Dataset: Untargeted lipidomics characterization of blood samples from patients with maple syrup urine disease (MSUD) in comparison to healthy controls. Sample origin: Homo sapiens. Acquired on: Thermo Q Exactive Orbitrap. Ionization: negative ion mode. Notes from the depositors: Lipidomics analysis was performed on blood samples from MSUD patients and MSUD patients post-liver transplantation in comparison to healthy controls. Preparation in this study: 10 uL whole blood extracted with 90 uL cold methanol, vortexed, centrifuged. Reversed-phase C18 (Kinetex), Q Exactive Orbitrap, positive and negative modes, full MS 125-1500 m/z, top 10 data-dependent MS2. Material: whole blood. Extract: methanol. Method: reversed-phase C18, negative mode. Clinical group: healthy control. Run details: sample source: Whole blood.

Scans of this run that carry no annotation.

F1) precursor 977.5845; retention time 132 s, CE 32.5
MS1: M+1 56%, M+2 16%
78.9577,2230 | 88.1001,991 | 152.9946,10000 | 188.0816,959 | 207.7637,1160 | 437.2675,4980 | 510.3331,1133 | 633.1395,1105

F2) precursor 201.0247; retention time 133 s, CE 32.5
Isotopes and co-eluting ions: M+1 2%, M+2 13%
59.0122,10000 | 87.0072,492 | 96.8643,121 | 103.0023,151 | 113.0592,163 | 121.9120,153 | 134.0912,138 | 151.8625,129 | 157.0345,750 | 158.1029,135 | 159.0133,350 | 201.0247,1841

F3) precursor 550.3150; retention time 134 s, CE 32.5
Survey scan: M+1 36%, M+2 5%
59.0123,2125 | 78.9574,1207 | 97.8638,482 | 115.0387,10000 | 152.9943,2766 | 196.0366,856 | 255.2328,4336 | 312.6784,498 | 461.4969,528

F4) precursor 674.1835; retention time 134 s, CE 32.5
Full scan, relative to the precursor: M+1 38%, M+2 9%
112.9366,1260 | 125.0986,1583 | 136.0368,1448 | 152.9941,1504 | 180.9891,1315 | 354.2135,1512 | 511.1598,4829 | 570.1691,1771 | 572.4832,1710 | 602.1631,10000

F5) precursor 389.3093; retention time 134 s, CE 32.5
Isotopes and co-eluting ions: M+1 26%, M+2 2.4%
59.0123,10000 | 76.0037,134 | 105.0741,170 | 145.0325,148 | 159.1884,138 | 159.2015,150 | 256.0990,145 | 263.2495,141 | 283.7486,177

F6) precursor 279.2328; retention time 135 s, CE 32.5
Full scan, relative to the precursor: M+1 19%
279.1660,222 | 279.1999,233 | 279.2326,10000 | 279.2640,334

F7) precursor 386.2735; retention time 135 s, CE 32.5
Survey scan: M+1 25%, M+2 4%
62.9445,9517 | 63.9311,8970 | 78.3603,9077 | 97.6406,10000 | 115.7307,9761 | 136.2777,10000

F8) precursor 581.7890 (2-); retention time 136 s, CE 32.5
86.0232,480 | 121.2829,612 | 128.0342,2473 | 143.0448,2693 | 152.9947,3289 | 179.0444,684 | 210.0882,1067 | 224.0688,1162 | 254.0786,1361 | 261.1355,436 | 272.0891,1057 | 281.2484,5366 | 282.2522,10000 | 283.2639,4990 | 284.2678,1144 | 306.0766,1561 | 315.9650,443 | 402.9581,520 | 419.2540,1152 | 437.2641,868 | 507.3286,5889 | 508.3324,622

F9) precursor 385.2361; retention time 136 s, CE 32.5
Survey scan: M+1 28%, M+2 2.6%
59.0122,3525 | 82.0550,707 | 128.8924,834 | 258.9974,942 | 259.2418,1725 | 303.2331,10000 | 379.9834,880

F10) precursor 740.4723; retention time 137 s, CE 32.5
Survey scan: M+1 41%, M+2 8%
59.0122,1068 | 78.9576,449 | 95.9647,269 | 171.1017,10000 | 185.1177,817 | 255.2331,4375 | 328.2560,311 | 634.4101,524

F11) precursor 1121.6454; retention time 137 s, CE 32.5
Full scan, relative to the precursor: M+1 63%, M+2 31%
92.9553,1230 | 127.0493,1631 | 128.0340,5820 | 133.8941,1355 | 143.0449,5923 | 158.0256,1807 | 160.0068,2024 | 210.0881,3110 | 254.0781,2566 | 272.0888,2827 | 283.2643,4526 | 288.0668,2423 | 291.1976,2009 | 306.0759,10000 | 514.0192,1980 | 800.5408,3511 | 1062.5663,2639 | 1121.6348,1967

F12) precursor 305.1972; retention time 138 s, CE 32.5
59.0122,2671 | 70.9277,549 | 103.8700,618 | 141.0158,989 | 219.0874,10000 | 241.8297,605 | 289.1660,5322 | 305.1974,8418

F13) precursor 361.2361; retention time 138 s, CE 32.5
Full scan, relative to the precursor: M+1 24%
59.0122,1674 | 69.0973,193 | 173.1109,187 | 252.9902,225 | 254.9196,231 | 279.2329,10000 | 361.2368,379

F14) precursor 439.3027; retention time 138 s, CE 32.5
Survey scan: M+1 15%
57.0805,299 | 59.0122,345 | 72.8832,331 | 78.9574,7388 | 93.9741,381 | 113.1090,409 | 114.1551,384 | 126.1007,362 | 127.8469,412 | 135.8875,432 | 140.0105,4722 | 378.2487,2056 | 385.2756,440 | 408.0749,441 | 439.3018,10000

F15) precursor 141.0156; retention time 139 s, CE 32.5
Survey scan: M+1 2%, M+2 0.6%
59.0123,10000

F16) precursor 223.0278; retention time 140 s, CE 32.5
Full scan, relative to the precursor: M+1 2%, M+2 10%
51.1300,467 | 59.0123,5620 | 59.6086,446 | 64.1509,508 | 91.8296,597 | 141.0155,757 | 150.4773,609 | 170.3877,646 | 185.7050,630 | 223.0280,10000

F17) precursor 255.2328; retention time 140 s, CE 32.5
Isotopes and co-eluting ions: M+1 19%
237.2216,56 | 255.2327,10000

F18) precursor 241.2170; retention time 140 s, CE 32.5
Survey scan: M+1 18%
59.0122,217 | 141.8183,187 | 225.0247,524 | 241.2169,10000

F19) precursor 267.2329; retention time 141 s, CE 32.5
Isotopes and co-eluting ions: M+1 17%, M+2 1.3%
161.1282,61 | 205.1725,78 | 267.2328,10000

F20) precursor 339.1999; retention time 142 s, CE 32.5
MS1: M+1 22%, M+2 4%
98.0637,121 | 166.1442,145 | 183.0110,695 | 339.1998,10000

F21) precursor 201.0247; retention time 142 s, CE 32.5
57.0328,173 | 59.0123,10000 | 61.8943,175 | 87.0071,558 | 97.0644,181 | 157.0342,844 | 159.0141,263 | 201.0251,2045

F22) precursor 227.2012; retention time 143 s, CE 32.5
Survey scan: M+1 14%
60.0731,211 | 71.0860,236 | 124.9731,246 | 158.1574,263 | 163.1230,240 | 222.1525,260 | 227.2011,10000

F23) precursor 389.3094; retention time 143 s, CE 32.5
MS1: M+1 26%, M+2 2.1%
59.0122,10000 | 91.5654,246

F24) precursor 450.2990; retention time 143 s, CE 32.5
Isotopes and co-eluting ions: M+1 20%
53.0050,699 | 68.0124,656 | 78.9574,7852 | 98.1283,819 | 114.9364,745 | 140.0104,5068 | 196.0370,7778 | 203.9448,845 | 253.2528,5420 | 389.2436,918 | 435.0647,1006 | 443.9422,833 | 450.2998,10000

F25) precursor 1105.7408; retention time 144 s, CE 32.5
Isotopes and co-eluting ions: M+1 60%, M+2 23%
78.9575,423 | 224.0683,1021 | 283.2641,10000 | 306.0788,177 | 508.3407,7339 | 710.1744,196 | 1093.2797,212

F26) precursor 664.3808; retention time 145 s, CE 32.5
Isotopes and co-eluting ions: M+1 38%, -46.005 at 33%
59.0123,10000 | 124.8899,942 | 141.0155,8779 | 148.0059,1018 | 237.8588,1309 | 308.2481,1053 | 551.5735,1271 | 567.2022,1265 | 613.7638,1312

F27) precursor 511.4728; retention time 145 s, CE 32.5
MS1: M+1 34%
91.5652,134 | 255.2327,10000

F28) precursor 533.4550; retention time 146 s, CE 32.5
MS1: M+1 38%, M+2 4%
59.0122,370 | 255.2327,10000 | 255.2724,175 | 389.4483,141 | 473.3821,199 | 533.4550,1205

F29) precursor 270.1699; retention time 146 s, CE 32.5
53.5546,1874 | 54.1618,1642 | 91.5637,10000 | 91.5700,6951 | 150.7184,2231

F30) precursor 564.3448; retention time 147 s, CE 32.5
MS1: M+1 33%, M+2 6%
77.0402,2186 | 101.0230,2668 | 482.9294,2302 | 564.3450,10000

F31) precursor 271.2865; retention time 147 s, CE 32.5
63.9777,335 | 117.1427,310 | 271.2866,10000

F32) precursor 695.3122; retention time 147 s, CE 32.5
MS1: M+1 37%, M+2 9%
59.0123,10000 | 78.9574,361 | 695.3129,1316

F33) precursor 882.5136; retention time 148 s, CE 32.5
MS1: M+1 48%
78.9575,3450 | 140.0388,490 | 152.9947,4780 | 172.0087,510 | 205.7873,633 | 283.2641,10000 | 419.2542,2632 | 771.2834,537 | 795.4847,1831

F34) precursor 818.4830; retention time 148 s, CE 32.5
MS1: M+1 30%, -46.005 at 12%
78.9575,9307 | 104.0432,1744 | 152.9947,8613 | 255.2323,9141 | 283.2653,10000 | 419.2531,2527 | 532.3293,1887 | 537.5952,2043

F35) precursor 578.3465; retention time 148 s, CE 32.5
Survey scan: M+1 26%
59.0122,1974 | 78.9572,814 | 115.0385,10000 | 227.7360,761 | 260.8146,782 | 283.2640,4268 | 330.1472,681

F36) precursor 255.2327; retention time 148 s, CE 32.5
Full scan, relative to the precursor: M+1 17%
91.5657,101 | 255.2328,10000

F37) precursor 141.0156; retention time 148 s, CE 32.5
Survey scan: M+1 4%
59.0122,10000 | 91.5657,296

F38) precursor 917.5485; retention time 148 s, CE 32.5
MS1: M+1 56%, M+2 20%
78.9574,183 | 281.2485,10000 | 917.5471,261

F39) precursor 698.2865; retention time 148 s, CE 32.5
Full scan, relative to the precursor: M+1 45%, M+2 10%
59.0123,1610 | 61.9867,10000 | 106.0845,324 | 167.9081,371 | 323.0106,332 | 474.6779,386 | 694.3997,350

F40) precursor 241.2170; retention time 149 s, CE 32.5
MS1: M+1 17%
154.2031,331 | 225.0247,334 | 241.2172,10000

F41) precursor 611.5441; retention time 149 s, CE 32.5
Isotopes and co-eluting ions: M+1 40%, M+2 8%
281.2158,144 | 281.2484,10000

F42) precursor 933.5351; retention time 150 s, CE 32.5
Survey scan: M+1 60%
70.9481,1130 | 78.9574,4622 | 152.9949,3875 | 241.0120,10000 | 244.9013,1354 | 283.2649,7334 | 351.2177,5146 | 424.7601,1322 | 465.0048,1313 | 884.8422,1545 | 933.5319,8730

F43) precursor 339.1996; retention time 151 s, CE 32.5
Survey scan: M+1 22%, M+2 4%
88.0429,117 | 163.1120,837 | 183.0109,1316 | 214.8063,151 | 321.1643,153 | 339.1997,10000

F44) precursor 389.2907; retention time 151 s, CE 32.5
59.0123,10000

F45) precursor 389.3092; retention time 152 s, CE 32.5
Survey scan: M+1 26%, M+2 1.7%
59.0123,10000 | 91.5632,104 | 91.5686,132

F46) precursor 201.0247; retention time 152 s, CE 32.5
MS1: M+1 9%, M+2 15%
59.0123,10000 | 63.0668,139 | 87.0074,818 | 103.0017,221 | 113.0597,158 | 125.0958,213 | 157.0348,685 | 159.0144,321 | 184.8054,177 | 201.0248,2300

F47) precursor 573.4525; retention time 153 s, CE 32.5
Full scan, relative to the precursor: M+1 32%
59.0124,2206 | 86.0755,2588 | 148.0661,2440 | 154.0158,2729 | 191.1148,2356 | 305.8687,3135 | 343.7184,3057 | 573.4529,10000

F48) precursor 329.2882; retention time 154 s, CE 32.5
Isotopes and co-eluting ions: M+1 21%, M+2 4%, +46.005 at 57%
59.0122,443 | 70.8983,332 | 74.9891,797 | 77.0691,367 | 79.0544,379 | 92.9996,603 | 193.0744,469 | 308.3339,409 | 311.2780,1257 | 313.2571,510 | 329.2880,10000

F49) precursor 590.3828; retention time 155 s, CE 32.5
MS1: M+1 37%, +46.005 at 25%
59.0123,147 | 61.9870,142 | 71.0486,161 | 78.9575,503 | 91.9632,148 | 94.9522,138 | 97.0644,230 | 99.0794,208 | 125.0592,299 | 140.0104,411 | 143.0701,10000 | 196.0369,388 | 267.2697,251 | 287.0776,149 | 464.3145,555

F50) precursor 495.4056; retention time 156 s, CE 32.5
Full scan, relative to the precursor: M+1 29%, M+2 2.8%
57.9849,1055 | 58.0003,1093 | 59.0124,1205 | 79.9558,1610 | 107.8604,1478 | 211.8665,1464 | 215.1646,1746 | 229.0173,2096 | 279.2328,2732 | 297.2441,2090 | 495.4055,10000

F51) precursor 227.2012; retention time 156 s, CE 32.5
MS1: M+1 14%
57.0269,210 | 58.9442,232 | 64.9788,215 | 65.9447,244 | 137.9384,309 | 227.2010,10000

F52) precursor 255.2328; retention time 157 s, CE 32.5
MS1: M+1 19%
255.1765,54 | 255.1902,70 | 255.2327,10000 | 255.2881,65

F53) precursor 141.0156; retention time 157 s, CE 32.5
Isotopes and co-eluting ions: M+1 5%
59.0122,10000 | 91.5672,294

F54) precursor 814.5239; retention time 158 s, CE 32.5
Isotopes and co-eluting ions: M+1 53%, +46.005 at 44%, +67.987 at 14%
59.0123,1625 | 78.9574,5801 | 109.0642,1755 | 139.1114,2661 | 140.0106,3850 | 152.9950,1842 | 165.1279,1489 | 177.1271,1954 | 196.0372,4004 | 203.1435,2136 | 231.8661,1356 | 255.2333,10000 | 281.2491,4019 | 283.2646,3718 | 351.2188,1381 | 367.2127,2747 | 379.2491,3325 | 395.2442,2549 | 464.3121,3325 | 483.4719,1382 | 530.4807,1392 | 814.5236,7461

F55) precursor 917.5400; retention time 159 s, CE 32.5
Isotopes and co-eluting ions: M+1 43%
78.9574,5674 | 124.0261,1197 | 149.9704,1134 | 152.9948,1938 | 167.1066,1716 | 168.0425,1930 | 211.7839,1289 | 229.1186,1425 | 241.0120,5864 | 283.2643,9399 | 335.2223,2920 | 546.9312,1411 | 768.3622,1373 | 917.5449,10000

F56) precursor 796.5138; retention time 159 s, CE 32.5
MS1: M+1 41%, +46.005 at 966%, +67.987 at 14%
62.0777,5435 | 78.9575,10000 | 140.0101,7715 | 154.9378,5537 | 196.0381,7505 | 281.2505,6880 | 344.0802,5146 | 368.8835,6108 | 378.2806,5903 | 609.2766,6528 | 741.5212,8179 | 796.5156,7275

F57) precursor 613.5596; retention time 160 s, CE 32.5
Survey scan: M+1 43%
283.2641,10000

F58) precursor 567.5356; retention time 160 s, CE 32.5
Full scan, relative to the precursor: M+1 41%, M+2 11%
283.2641,10000

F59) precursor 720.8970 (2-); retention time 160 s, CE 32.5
101.0228,1703 | 103.3021,1110 | 113.0229,1365 | 124.8307,1108 | 170.0438,2051 | 190.3990,1322 | 222.2469,1089 | 263.3855,1306 | 290.0874,10000 | 404.3207,1152 | 581.1857,3940 | 1151.7052,2136

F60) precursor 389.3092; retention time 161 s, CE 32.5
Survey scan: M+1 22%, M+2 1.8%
59.0122,10000

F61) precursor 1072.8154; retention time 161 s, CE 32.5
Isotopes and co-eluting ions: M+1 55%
78.9574,622 | 171.1017,1047 | 211.1334,545 | 255.2327,5542 | 283.2642,10000 | 293.2126,1915 | 311.2227,6787 | 391.8151,490 | 397.7199,538 | 480.3069,731 | 653.3003,558 | 774.5304,5269

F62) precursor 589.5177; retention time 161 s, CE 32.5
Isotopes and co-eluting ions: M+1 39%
107.9283,191 | 118.9036,158 | 283.2641,10000 | 358.3022,199 | 443.6548,237 | 548.0920,198 | 589.5203,1006

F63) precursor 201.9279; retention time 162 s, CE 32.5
50.0420,997 | 59.0123,10000 | 85.8736,1237 | 91.9519,1078 | 113.8770,914 | 118.9267,938
